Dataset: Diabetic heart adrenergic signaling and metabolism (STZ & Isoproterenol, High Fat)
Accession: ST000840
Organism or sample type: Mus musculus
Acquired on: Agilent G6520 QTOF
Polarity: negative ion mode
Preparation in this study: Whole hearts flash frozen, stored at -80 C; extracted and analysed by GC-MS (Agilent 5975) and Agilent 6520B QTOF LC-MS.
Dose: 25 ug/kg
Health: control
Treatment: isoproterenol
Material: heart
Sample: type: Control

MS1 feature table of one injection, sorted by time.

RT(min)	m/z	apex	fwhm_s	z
28.47	967.510	1.5e3	91	1
28.47	248.959	1.1e3	20	-
28.47	846.469	9.5e2	6	-
28.48	693.944	8.2e2	127	-
28.52	820.537	1.7e3	25	-
28.52	442.120	9.2e2	8	-
28.53	389.290	1.1e3	16	-
28.55	332.255	1.3e3	31	-
28.57	943.474	2.4e3	84	-
28.57	289.046	9.0e2	9	-
28.60	280.220	8.5e2	21	-
28.62	925.487	1.2e3	40	-
28.63	247.029	8.6e2	7	-
28.65	820.525	1.9e3	18	-
28.65	1186.696	1.0e3	49	-
28.65	227.188	9.9e2	52	-
28.72	695.148	3.7e3	53	1
28.72	660.175	2.4e3	29	1
28.73	791.533	1.2e3	11	-
28.73	380.958	8.6e2	63	-
28.73	793.535	8.1e2	73	-
28.75	923.473	2.5e3	33	-
28.76	461.233	1.4e3	13	2
28.76	945.470	1.3e3	96	-
28.78	853.243	8.8e2	35	-
28.80	659.173	4.2e3	32	-
28.80	924.478	1.3e3	28	-
28.80	422.210	9.2e2	17	1
28.81	795.526	1.2e3	43	-
28.81	846.487	9.1e2	23	-
28.83	792.539	1.4e3	15	-
28.83	592.841	9.3e2	93	-
28.83	289.042	8.4e2	12	-
28.85	285.086	8.1e2	11	-
28.88	391.274	9.8e2	19	-
28.88	284.252	8.0e2	32	-
28.90	673.226	1.6e3	26	-
28.91	289.046	1.1e3	33	-
28.93	709.201	1.3e3	34	1
28.95	844.524	9.7e2	50	-
28.95	674.226	9.6e2	28	1
28.96	482.234	1.5e3	88	-
28.96	592.342	1.0e3	19	-
28.98	838.507	9.1e2	79	-
29.03	116.953	1.0e3	38	-
29.05	856.478	3.9e3	87	-
29.05	846.490	9.7e2	9	-
29.06	791.519	1.7e3	69	-
29.08	465.105	1.4e3	91	-
29.08	938.964	1.0e3	116	-
29.08	726.519	1.0e3	101	-
29.08	858.484	9.2e2	69	-
29.10	795.532	1.4e3	10	-
29.11	844.534	8.6e2	9	-
29.13	389.294	1.1e3	10	-
29.16	837.506	3.8e3	88	-
29.16	285.086	9.1e2	12	-
29.16	630.514	8.3e2	15	-
29.20	391.269	9.1e2	46	-
29.20	776.515	7.9e2	16	-
29.21	860.509	1.1e3	57	-
29.23	592.338	1.4e3	101	-
29.23	810.476	9.8e2	16	-
29.23	670.504	8.5e2	37	-
29.25	289.041	9.7e2	7	-
29.26	232.910	1.0e3	58	-
29.26	819.551	1.0e3	80	-
29.28	959.944	9.5e2	13	-
29.30	846.479	1.2e3	16	-
29.31	329.271	2.5e3	75	-
29.31	391.273	9.3e2	8	-
29.31	275.092	8.3e2	63	-
29.33	857.481	2.1e3	79	-
29.36	248.960	1.1e3	45	-
29.36	265.134	9.7e2	22	-
29.39	872.495	1.0e3	26	-
29.41	136.927	1.1e3	76	-
29.41	422.210	8.0e2	40	-
29.43	280.222	1.0e3	69	-
29.43	637.183	9.5e2	46	1
29.43	991.918	8.4e2	111	-
29.43	482.236	8.3e2	11	-
29.44	247.034	7.8e2	44	-
29.48	1186.697	1.1e3	100	-
29.48	289.043	9.3e2	28	-
29.51	309.209	9.5e2	20	-
29.56	959.946	1.1e3	9	-
29.58	389.290	1.3e3	65	-
29.59	256.224	1.0e3	14	-
29.63	519.088	1.1e3	39	-
29.66	146.019	8.3e2	33	-
29.68	732.518	9.2e2	9	-
29.68	407.137	8.6e2	24	-
29.69	832.548	2.5e3	134	-
29.69	726.518	1.3e3	74	-
29.69	846.516	1.3e3	14	1
29.71	248.959	1.3e3	13	-
29.73	794.280	3.8e3	47	-
29.74	814.507	1.3e3	71	-
29.74	232.913	1.2e3	12	-
29.74	810.484	8.8e2	30	-
29.76	872.508	1.0e3	16	-
29.76	796.282	1.0e3	23	-
29.76	711.911	7.9e2	124	-
29.78	830.254	3.7e3	42	-
29.79	833.551	1.4e3	142	-
29.81	831.251	3.9e3	42	1
29.83	795.279	2.5e3	35	-
29.83	391.269	7.9e2	47	-
29.84	592.847	8.7e2	8	-
29.86	285.083	9.6e2	46	-
29.88	995.973	1.4e3	160	-
29.89	779.460	1.8e3	132	-
29.91	769.484	1.2e3	25	-
29.93	791.522	1.1e3	7	-
29.93	835.742	8.3e2	7	-
29.94	227.188	1.1e3	143	-
29.96	656.547	8.8e2	59	-
29.96	637.179	8.4e2	18	-
29.98	616.339	1.1e3	124	1
30.01	257.911	1.1e3	73	-
30.04	872.526	1.5e3	15	-
30.04	407.138	9.6e2	55	-
30.04	780.467	9.0e2	38	-
30.04	883.499	7.9e2	72	1
30.09	256.221	1.1e3	67	-
30.11	810.495	9.9e2	25	-
30.11	592.842	9.6e2	15	-
30.11	146.017	9.4e2	26	-
30.11	847.530	8.5e2	10	-
30.19	865.544	2.4e3	142	-
30.19	810.488	9.5e2	7	-
30.19	733.520	8.6e2	17	-
30.22	177.031	8.1e2	57	-
30.22	780.474	8.1e2	41	-
30.24	592.343	9.0e2	11	-
30.24	636.186	8.1e2	91	-
30.27	285.085	8.8e2	15	-
30.29	248.960	1.0e3	42	-
30.29	232.909	7.9e2	9	-
30.31	138.931	8.1e2	42	-
30.34	120.031	9.5e2	17	-
30.36	777.511	1.5e3	17	-
30.36	847.553	9.8e2	14	-
30.36	208.058	8.7e2	22	-
30.41	826.569	8.5e2	41	-
30.42	256.220	1.0e3	27	-
30.46	275.094	8.7e2	16	-
30.47	285.083	9.9e2	23	1
30.47	232.910	9.5e2	63	-
30.51	866.542	1.1e3	81	-
30.51	805.457	1.0e3	44	-
30.51	336.882	8.9e2	101	-
30.51	303.216	7.9e2	49	-
30.52	830.471	1.1e3	16	-
30.54	673.454	2.9e3	135	-
30.54	723.483	9.4e2	77	-
30.54	808.550	8.3e2	8	-
30.56	726.513	1.3e3	35	-
30.56	233.030	9.1e2	70	-
30.56	733.497	8.1e2	14	-
30.59	768.499	3.3e3	119	-
30.61	656.540	9.5e2	14	-
30.62	825.569	1.2e3	81	-
30.65	733.510	9.8e2	49	-
30.69	695.435	9.2e2	39	-
30.69	247.032	8.9e2	16	-
30.69	284.251	8.5e2	15	-
30.70	327.216	2.3e3	125	-
30.70	759.544	1.1e3	7	-
30.72	777.513	1.7e3	12	1
30.72	465.110	1.1e3	20	-
30.74	769.500	1.8e3	91	-
30.74	770.500	1.7e3	120	-
30.74	674.458	1.5e3	131	-
30.74	702.477	8.4e2	75	-
30.75	739.480	4.1e3	77	-
30.75	793.543	1.9e3	154	-
30.77	289.045	9.9e2	45	-
30.79	771.496	8.3e2	49	-
30.82	792.540	3.4e3	142	-
30.84	699.468	4.0e3	206	-
30.84	248.959	1.4e3	44	-
30.84	779.481	9.1e2	12	-
30.89	732.506	1.7e3	70	-
30.90	938.961	8.5e2	23	-
30.94	806.447	1.3e3	9	-
30.94	257.910	1.1e3	104	-
30.94	706.451	9.8e2	99	1
30.97	805.451	1.3e3	50	-
30.97	479.154	7.9e2	65	-
30.99	289.042	8.4e2	19	-
31.02	766.499	2.4e3	87	-
31.02	809.541	8.9e2	28	-
31.04	282.236	9.2e2	111	-
31.04	701.474	8.2e2	13	-
31.05	807.448	8.5e2	12	-
31.07	849.529	1.1e3	8	-
31.07	733.493	8.9e2	11	-
31.09	247.031	8.8e2	17	-
